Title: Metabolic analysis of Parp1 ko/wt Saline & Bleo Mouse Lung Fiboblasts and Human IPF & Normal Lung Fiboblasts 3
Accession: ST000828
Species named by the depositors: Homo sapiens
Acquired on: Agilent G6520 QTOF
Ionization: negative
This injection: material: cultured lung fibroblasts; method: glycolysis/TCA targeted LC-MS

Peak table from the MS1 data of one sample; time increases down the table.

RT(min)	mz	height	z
6.03	253.129	8.1e2	-
6.03	311.167	7.2e2	-
6.03	999.019	6.5e2	-
6.05	305.015	8.1e2	-
6.06	209.075	8.2e2	-
6.06	262.058	6.8e2	-
6.06	357.929	6.6e2	-
6.08	603.957	8.1e2	-
6.08	379.087	7.6e2	-
6.08	129.092	7.2e2	-
6.08	142.063	6.0e2	-
6.08	201.038	5.9e2	-
6.10	115.068	1.3e3	-
6.10	682.587	9.6e2	1
6.10	246.072	8.5e2	-
6.10	225.077	7.1e2	-
6.11	271.086	6.8e2	-
6.13	154.947	8.9e2	-
6.15	818.584	5.6e2	-
6.18	684.602	1.5e3	1
6.18	269.244	9.0e2	-
6.20	253.214	1.5e3	-
6.20	294.177	8.3e2	-
6.20	883.536	6.7e2	-
6.21	149.047	1.2e3	-
6.21	243.063	9.7e2	-
6.21	213.182	7.3e2	-
6.21	316.062	5.5e2	-
6.23	142.066	8.0e2	-
6.23	351.222	5.6e2	-
6.25	357.929	7.7e2	-
6.25	329.147	7.3e2	-
6.25	205.084	7.0e2	-
6.25	183.003	6.2e2	-
6.26	172.960	1.3e3	-
6.26	376.141	7.3e2	-
6.26	388.821	6.3e2	-
6.26	469.943	5.7e2	-
6.28	339.032	1.0e3	-
6.28	303.227	7.6e2	-
